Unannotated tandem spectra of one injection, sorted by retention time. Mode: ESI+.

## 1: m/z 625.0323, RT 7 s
S over 33%: 622.0288, 623.0303
M 8 to 33%: 540.0049
W up to 8%: 331.9523, 393.9684, 395.9659, 413.9724, 415.9725, 455.9873, 475.9910, 477.9898, 478.9946, 541.0082, 558.0144

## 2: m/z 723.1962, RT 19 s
S over 33%: 381.0796
M 8 to 33%: 382.0819, 383.0796
W up to 8%: 622.0289

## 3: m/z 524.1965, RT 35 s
S over 33%: 136.0747, 165.0544, 182.0806
M 8 to 33%: 123.0436, 147.0430, 166.0578, 183.0836
W up to 8%: 119.0476, 137.0786, 148.0469

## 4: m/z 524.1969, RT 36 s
S over 33%: 136.0747, 165.0539, 182.0808
M 8 to 33%: 123.0434, 147.0431, 166.0564, 183.0849
W up to 8%: 119.0478, 137.0771, 184.0844

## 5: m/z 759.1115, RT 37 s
S over 33%: 121.0639, 622.0287
M 8 to 33%: 138.0904, 623.0300
W up to 8%: 122.0691, 540.0023, 624.0316

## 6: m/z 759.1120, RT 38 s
S over 33%: 121.0642, 622.0287
M 8 to 33%: 138.0902, 623.0304
W up to 8%: 122.0682, 540.0095, 624.0303

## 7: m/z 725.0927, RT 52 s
S over 33%: 104.0698, 622.0297
M 8 to 33%: 86.0574, 87.0457, 89.0411, 105.0735, 116.0739, 147.0800, 201.1362, 400.9915, 540.0012, 623.0295
W up to 8%: 163.0704, 269.0441, 289.0091, 331.6508, 355.0731, 381.0853, 434.0736, 445.0371, 501.0820, 573.1265

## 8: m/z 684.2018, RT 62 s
S over 33%: 160.0750, 177.1013, 322.1287, 339.1560
M 8 to 33%: 161.0800, 178.1039, 211.0837, 231.0391, 292.1237, 323.1305, 340.1588, 346.0554, 481.1115, 622.0247, 623.0287
W up to 8%: 67.9340, 179.0457, 217.0151, 220.1134, 347.0186, 429.1041, 610.1494

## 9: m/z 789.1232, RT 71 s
S over 33%: 151.0749, 622.0278
M 8 to 33%: 152.0791, 168.1010, 623.0333
W up to 8%: 169.1052, 624.0341

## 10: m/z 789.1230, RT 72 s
S over 33%: 151.0744, 622.0273
M 8 to 33%: 168.1008, 623.0296
W up to 8%: 152.0774, 169.1036, 539.9980, 624.0323

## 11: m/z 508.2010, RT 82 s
S over 33%: 120.0807, 166.0846
M 8 to 33%: 103.0552, 107.0464, 121.0814, 152.0567
W up to 8%: 109.0581, 131.0533, 149.0563, 165.1233, 167.0876, 171.0055, 176.0475, 186.0744, 204.0322, 215.0175, 245.1049, 268.0176, 276.1116, 335.1120, 353.1242, 371.1386

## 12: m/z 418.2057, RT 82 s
S over 33%: 120.0797, 166.0850
M 8 to 33%: 86.0975, 121.0829, 167.0883, 201.1205
W up to 8%: 103.0547, 107.0519, 123.0457, 128.0427, 131.0484, 133.0588, 149.0603, 155.1107, 190.9914, 211.1010, 218.8703, 221.0762, 240.0508, 281.0565, 298.9086, 325.0859

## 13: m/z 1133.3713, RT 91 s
S over 33%: 152.0562, 284.0986
M 8 to 33%: 285.1012, 567.1923
W up to 8%: 135.0370, 153.0583, 286.1048, 306.0795, 322.0544, 568.1960

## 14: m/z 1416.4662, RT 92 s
S over 33%: 152.0557, 284.0984, 567.1912
M 8 to 33%: 285.0990, 322.0469, 568.1898, 589.1630
W up to 8%: 153.0526, 240.7663, 286.1137, 287.1698, 306.0783, 442.0932, 479.1572, 593.8895, 605.1454, 612.0716, 670.1044, 727.7099, 1000.2039, 1073.7107, 1152.3534

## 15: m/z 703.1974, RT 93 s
S over 33%: 152.0565
M 8 to 33%: 84.9593, 153.0550, 154.0626, 159.0231, 162.0211, 179.0490, 189.0783, 233.0641, 273.0473, 284.1030, 291.0566, 308.0954, 308.1509, 309.0882, 419.2121, 419.3412, 420.1099, 449.2839
W up to 8%: 87.0411, 111.0377, 351.9888

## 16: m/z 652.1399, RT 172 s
S over 33%: 339.0692
M 8 to 33%: 155.0333, 340.0673, 355.0335, 373.0452, 509.0566
W up to 8%: 85.0296, 99.0498, 137.0229, 145.0510, 156.0349, 201.0071, 210.9877, 259.0423, 293.0728, 295.0046, 336.0581, 374.0557, 510.0668, 527.0767, 540.0032, 622.0209

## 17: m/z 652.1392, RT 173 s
S over 33%: 339.0681
M 8 to 33%: 155.0335, 340.0714, 355.0296, 373.0472, 509.0551, 622.0302
W up to 8%: 137.0224, 191.7837, 192.9788, 196.0310, 219.0199, 259.0383, 267.9494, 289.0125, 334.1099, 336.0587, 337.0232, 343.1222, 357.0776, 466.0558, 527.0735

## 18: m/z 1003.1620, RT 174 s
S over 33%: 371.0046, 373.0048, 687.0824
M 8 to 33%: 352.9943, 361.9698, 369.0056, 372.0086, 375.0029, 379.0278, 525.0273, 533.0557, 688.0862
W up to 8%: 281.9174, 362.9726, 374.0099, 523.0385, 526.0399, 534.0613, 552.1584, 685.0908, 685.1368, 689.0895

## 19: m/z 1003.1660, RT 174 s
S over 33%: 371.0064, 373.0069, 687.0858, 688.0854
M 8 to 33%: 352.9937, 361.9719, 372.0135, 374.0076, 375.0006, 379.0304, 499.0323, 525.0333, 533.0662, 685.0981
W up to 8%: 198.9655, 268.9724, 277.0055, 292.9745, 322.9985, 362.9728, 369.9879, 524.0134

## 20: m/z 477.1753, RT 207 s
S over 33%: 258.0687, 276.0729
M 8 to 33%: 127.9986, 137.9867, 171.0574, 177.0302, 195.0105, 200.0583, 201.0655, 209.0231, 215.1357, 228.0494, 233.0722, 233.1441, 240.0485, 242.0978, 259.0785, 260.0913, 278.0710, 347.1197, 379.1510, 460.1790

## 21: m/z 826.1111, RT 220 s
S over 33%: 188.0686, 622.0234
M 8 to 33%: 205.0946, 623.0262
W up to 8%: 146.0583, 189.0717, 206.0967, 624.0283

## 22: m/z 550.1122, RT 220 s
S over 33%: 112.0495, 188.0690
M 8 to 33%: 144.0777, 146.0567, 159.0894, 189.0709, 205.0958, 206.0968, 227.0658, 451.7726, 452.2763
W up to 8%: 72.0115, 87.0645, 96.0458, 97.0247, 113.0393, 113.0519, 118.0625, 170.0578, 201.1225, 218.1162, 408.2577

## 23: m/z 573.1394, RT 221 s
S over 33%: 97.0277, 136.0602, 188.0690, 206.0994, 462.0963
M 8 to 33%: 112.0492, 188.0880, 205.0949, 207.1025, 226.0797, 250.0924, 268.1003, 463.0997
W up to 8%: 90.0540, 116.0298, 119.0365, 137.0613, 146.0553, 159.0880, 181.0469, 189.0779, 208.1036

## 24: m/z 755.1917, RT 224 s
S over 33%: 188.0701, 205.0973
M 8 to 33%: 112.0513, 189.0729
W up to 8%: 97.0287, 113.0379, 118.0648, 120.0419, 146.0598, 147.0603, 152.0554, 159.0914, 206.0993, 212.0892, 227.0656, 245.0817, 282.0982, 309.0427, 439.0767, 463.2680, 463.7703, 550.1271

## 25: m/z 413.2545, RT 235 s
S over 33%: 163.0376
M 8 to 33%: 115.0866, 129.1001, 145.0287, 150.0919, 164.0428, 171.1482, 197.1279, 234.1104, 329.1501
W up to 8%: 101.0722, 112.0869, 126.0571, 135.0437, 167.1185, 196.1101, 197.1066, 198.1172, 225.1008, 347.2103, 359.2383, 407.7544

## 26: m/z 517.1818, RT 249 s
S over 33%: 144.0804, 217.0967
M 8 to 33%: 145.0827
W up to 8%: 171.0910, 218.0989

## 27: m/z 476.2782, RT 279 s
S over 33%: 86.0956, 129.0999, 157.0957, 169.1315, 175.0393, 184.1060, 187.1418, 197.1283, 207.0639, 226.1560, 244.1168, 262.1278
M 8 to 33%: 112.0847, 120.0793, 136.0739, 177.1047, 185.1608, 197.1597, 216.1192, 226.1190, 227.1573, 443.2482

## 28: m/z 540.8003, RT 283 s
S over 33%: 169.1329, 197.1270, 226.1538, 443.2479
M 8 to 33%: 126.0543, 129.1013, 170.1346, 171.0744, 189.0860, 198.1286, 199.0719, 247.1274, 278.1154, 296.1235, 310.2104, 325.2222, 353.2166, 422.2736, 444.2512
W up to 8%: 120.0814, 144.0668, 334.6964

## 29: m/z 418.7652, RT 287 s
S over 33%: 129.1010, 157.0969, 169.1331, 185.0919, 197.1278, 226.1550, 328.2215
M 8 to 33%: 170.1351, 231.1684, 254.1501, 325.2236, 353.2176
W up to 8%: 84.0829, 86.0980, 110.0695, 130.1055, 186.0939, 198.1314, 266.1475, 284.1585, 329.2262, 394.2811

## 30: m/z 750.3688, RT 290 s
S over 33%: 129.1016, 187.1441, 215.1394, 514.2373, 747.4402, 748.4432
M 8 to 33%: 110.0731, 197.1293, 201.1191, 203.1329, 231.1135, 265.1594, 272.1625, 287.1675, 318.1098, 364.2212, 401.2060, 465.2769, 532.2472, 622.0294, 631.3180, 675.8347

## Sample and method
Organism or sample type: Solanum tuberosum
Acquired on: maXis Impact
Material: potato tuber
Method: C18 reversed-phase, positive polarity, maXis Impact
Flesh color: White
Treatment: Steamed
Strain: Atlantic
Project: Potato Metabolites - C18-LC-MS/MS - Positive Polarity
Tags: Potato metabolites
MassIVE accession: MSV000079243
